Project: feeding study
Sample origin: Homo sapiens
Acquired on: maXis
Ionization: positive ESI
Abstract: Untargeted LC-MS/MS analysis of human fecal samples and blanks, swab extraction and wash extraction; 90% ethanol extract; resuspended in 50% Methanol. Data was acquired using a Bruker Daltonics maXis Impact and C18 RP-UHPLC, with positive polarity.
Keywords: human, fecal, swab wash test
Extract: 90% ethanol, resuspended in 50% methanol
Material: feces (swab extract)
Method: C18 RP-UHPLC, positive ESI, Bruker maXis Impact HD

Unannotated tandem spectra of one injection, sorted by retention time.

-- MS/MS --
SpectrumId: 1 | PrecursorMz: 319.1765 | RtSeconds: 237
m/z;intensidad
73.032;362
87.048;161
89.063;999
102.071;186
124.081;124
132.083;89
133.091;679
150.096;473
151.099;100
177.119;174
195.096;148
196.083;126
196.104;192
246.145;121
247.149;90
257.175;105
301.165;111
317.133;93

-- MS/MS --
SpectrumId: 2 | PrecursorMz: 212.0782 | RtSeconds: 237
m/z;intensidad
128.068;25
129.075;54
139.058;41
154.072;18
155.079;19
156.087;91
166.071;83
167.079;90
170.065;21
180.088;44
182.101;21
183.075;135
184.082;222
185.085;35
194.068;49
195.075;30
210.096;19
212.078;999

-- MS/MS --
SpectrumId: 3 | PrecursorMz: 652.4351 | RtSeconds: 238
m/z;intensidad
87.047;63
89.063;515
90.067;25
117.095;22
131.076;50
133.091;999
134.095;80
175.103;59
177.119;430
178.122;44
219.130;20
221.146;108
265.174;50
309.202;33
353.230;25
635.408;219
636.412;85
652.434;96

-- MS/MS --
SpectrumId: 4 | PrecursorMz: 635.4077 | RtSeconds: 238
m/z;intensidad
87.048;62
89.064;661
90.067;32
131.076;72
133.091;999
134.094;70
175.103;48
177.118;354
178.122;38
213.131;27
221.148;42
265.178;21
635.403;25

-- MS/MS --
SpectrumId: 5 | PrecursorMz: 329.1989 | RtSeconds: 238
m/z;intensidad
89.064;999
100.082;137
123.084;170
133.091;575
144.084;328
149.066;196
165.060;235
175.064;145
177.119;346
183.069;253
197.086;313
227.068;227
245.080;345
255.130;172
257.012;214
287.155;120
288.079;188
327.230;133

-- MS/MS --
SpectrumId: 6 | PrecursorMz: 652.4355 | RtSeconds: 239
m/z;intensidad
87.048;62
89.063;524
90.066;23
103.043;111
131.075;80
133.091;999
134.094;83
175.104;45
177.119;450
178.123;41
213.129;52
221.148;87
265.175;37
309.197;32
353.232;22
635.409;157
636.412;67
652.436;65

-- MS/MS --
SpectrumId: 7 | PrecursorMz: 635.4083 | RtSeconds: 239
m/z;intensidad
87.048;55
89.063;659
133.091;999
134.094;53
170.068;57
177.119;231
183.068;62
209.085;80
213.132;49
221.145;56
257.132;50
263.086;67
277.112;54
317.114;57
329.170;108
352.236;49
405.138;55
423.212;56

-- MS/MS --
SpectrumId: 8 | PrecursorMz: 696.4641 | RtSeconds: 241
m/z;intensidad
87.048;61
89.064;482
90.068;27
131.075;72
133.091;999
134.095;86
175.103;74
177.119;501
178.122;49
219.131;20
221.147;109
265.174;58
309.203;53
353.229;35
397.258;21
679.436;255
680.440;94
696.463;156

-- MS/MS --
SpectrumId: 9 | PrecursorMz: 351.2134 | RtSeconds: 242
m/z;intensidad
73.031;86
87.048;107
89.064;999
124.085;41
131.074;47
133.091;679
134.094;41
144.078;48
145.107;53
175.129;98
176.133;41
177.119;353
194.124;45
221.146;65
253.205;45
288.215;42
331.186;45
334.225;84

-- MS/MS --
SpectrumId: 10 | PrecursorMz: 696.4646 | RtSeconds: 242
m/z;intensidad
87.048;65
89.064;535
90.066;22
131.076;63
133.091;999
134.094;69
175.104;61
177.119;418
178.123;39
221.147;85
265.174;41
309.203;35
679.436;162
680.440;63
696.465;112

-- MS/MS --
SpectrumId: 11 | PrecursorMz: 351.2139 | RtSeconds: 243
m/z;intensidad
73.031;82
86.100;65
89.064;999
107.065;90
119.064;123
124.083;62
133.090;687
175.130;715
176.134;135
177.120;244
177.146;61
193.140;155
287.158;62
288.219;129
291.134;62
293.149;86
334.226;470
335.233;67

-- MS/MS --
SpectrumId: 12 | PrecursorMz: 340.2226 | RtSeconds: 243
m/z;intensidad
73.032;570
80.059;140
89.064;999
91.056;74
102.071;146
115.082;99
119.091;126
124.083;152
133.091;400
164.079;97
164.109;78
165.057;82
177.118;143
209.087;99
229.166;142
255.072;90
277.109;79
338.136;77

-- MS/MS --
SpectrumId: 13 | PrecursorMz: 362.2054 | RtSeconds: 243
m/z;intensidad
89.064;425
124.082;85
133.092;223
145.027;74
170.064;115
177.118;200
185.080;166
189.050;119
207.061;121
233.078;131
251.089;170
277.106;156
303.063;109
316.073;129
321.132;102
337.687;231
359.699;240
362.205;999

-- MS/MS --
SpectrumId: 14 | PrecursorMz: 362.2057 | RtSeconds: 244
m/z;intensidad
73.031;215
80.058;200
86.101;127
89.063;999
120.087;147
123.085;228
124.084;233
129.058;125
133.092;625
147.085;199
170.067;149
177.118;269
206.121;194
231.084;141
233.079;218
318.091;153
359.698;196
362.209;377

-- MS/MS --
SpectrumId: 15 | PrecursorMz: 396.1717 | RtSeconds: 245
m/z;intensidad
130.070;493
131.075;120
137.064;111
144.086;999
149.066;146
152.077;363
159.097;155
164.078;268
166.093;327
170.067;283
203.089;262
210.084;352
234.099;109
245.101;233
266.129;650
267.130;104
293.142;114
396.171;109

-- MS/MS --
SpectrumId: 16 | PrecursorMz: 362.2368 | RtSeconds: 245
m/z;intensidad
58.047;38
71.052;45
73.032;336
80.059;145
87.048;110
89.064;999
90.067;47
102.072;144
107.075;25
111.077;28
124.086;105
131.074;29
133.091;610
177.120;96
316.079;22

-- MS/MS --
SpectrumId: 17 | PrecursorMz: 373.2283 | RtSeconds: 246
m/z;intensidad
73.032;71
80.058;61
87.048;88
89.064;999
90.067;36
102.072;54
114.096;55
128.112;41
131.075;55
133.092;640
144.083;48
170.067;205
177.119;315
221.148;45
227.186;35
287.159;38
347.182;50
355.276;36

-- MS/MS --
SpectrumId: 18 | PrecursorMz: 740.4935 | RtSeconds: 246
m/z;intensidad
87.048;74
89.064;462
117.095;26
131.076;72
133.091;999
134.094;66
175.104;78
177.119;441
178.123;40
219.132;41
221.147;110
265.177;44
309.203;41
353.230;23
397.258;23
723.466;223
724.469;92
740.493;203

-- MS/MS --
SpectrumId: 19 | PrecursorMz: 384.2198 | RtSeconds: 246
m/z;intensidad
89.064;206
120.052;21
133.091;140
144.083;37
163.034;24
177.121;55
189.050;42
207.064;31
233.080;80
251.091;44
258.144;20
260.136;23
277.106;60
359.698;31
381.212;42
381.713;132
382.215;51
384.220;999

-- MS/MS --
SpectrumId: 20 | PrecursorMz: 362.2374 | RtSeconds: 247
m/z;intensidad
71.055;53
73.032;347
80.058;88
87.048;127
89.064;999
102.071;99
116.079;39
124.085;52
133.092;327
162.035;59
177.120;79
180.087;55
206.127;42
226.096;54
251.091;40
267.189;43
273.137;108
283.117;42

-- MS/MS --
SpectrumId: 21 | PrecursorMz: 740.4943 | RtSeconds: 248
m/z;intensidad
87.048;69
89.064;471
131.076;113
133.092;999
134.096;80
177.119;396
221.149;130
253.108;548
347.024;328
365.038;539
367.035;79
447.259;77
533.239;120
639.345;117
723.470;194
724.478;80
737.313;93
740.493;163

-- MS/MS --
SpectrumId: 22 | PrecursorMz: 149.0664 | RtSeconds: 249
m/z;intensidad
77.043;322
78.046;40
81.037;23
95.053;126
105.039;999
106.042;75
149.066;163

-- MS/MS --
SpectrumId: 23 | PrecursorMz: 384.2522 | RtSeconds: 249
m/z;intensidad
71.054;22
73.032;332
80.058;92
87.048;113
89.064;999
90.067;73
102.072;210
111.078;26
124.086;156
133.092;692
134.094;28
155.105;26
177.120;139

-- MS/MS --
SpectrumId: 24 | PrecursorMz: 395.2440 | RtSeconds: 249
m/z;intensidad
73.033;92
80.059;51
87.048;70
89.064;999
90.068;41
102.072;76
124.086;41
133.092;745
134.095;40
144.084;81
166.096;32
177.120;323
178.123;31
199.104;29
221.148;48
331.188;43
375.214;36
391.214;36

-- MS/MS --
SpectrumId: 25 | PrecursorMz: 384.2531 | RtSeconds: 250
m/z;intensidad
73.033;379
80.059;138
87.050;141
89.064;999
90.067;39
102.073;204
111.080;31
117.098;29
123.086;24
124.087;124
133.092;565
145.025;27
177.120;150
180.107;47
196.087;32
221.150;29
265.073;24
381.718;31

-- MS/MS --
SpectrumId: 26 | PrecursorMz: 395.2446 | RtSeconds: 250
m/z;intensidad
73.033;91
80.059;58
87.048;83
89.064;999
90.068;46
102.072;112
124.087;46
131.077;60
133.092;859
134.096;56
144.085;96
177.121;370
178.124;36
221.149;77
222.065;33
331.188;49
375.218;44
391.211;62

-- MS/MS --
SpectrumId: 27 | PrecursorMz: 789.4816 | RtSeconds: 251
m/z;intensidad
133.092;12
283.085;8
305.069;16
411.270;21
412.274;6
789.482;999

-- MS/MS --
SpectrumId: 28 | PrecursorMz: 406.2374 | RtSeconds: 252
m/z;intensidad
73.033;331
80.059;149
87.048;117
89.064;999
90.068;56
102.073;285
107.075;24
111.078;32
124.087;195
131.075;28
133.092;888
134.097;56
146.100;44
155.106;35
175.106;28
177.120;242
233.087;35
406.239;197

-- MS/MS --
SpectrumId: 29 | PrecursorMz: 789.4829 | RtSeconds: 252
m/z;intensidad
133.093;10
211.102;7
283.090;11
303.185;6
385.199;6
397.213;7
403.211;8
411.271;11
415.216;9
428.256;8
429.282;9
445.243;6
505.253;7
507.347;6
542.304;5
549.180;8
787.451;7
789.482;999

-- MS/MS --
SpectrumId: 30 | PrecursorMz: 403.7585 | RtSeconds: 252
m/z;intensidad
73.033;332
80.059;160
87.048;96
89.064;999
90.068;31
102.073;217
107.076;24
111.078;31
115.081;33
124.086;121
131.078;24
133.092;690
134.095;35
177.121;162
233.087;51
245.058;23
270.053;62
357.090;33
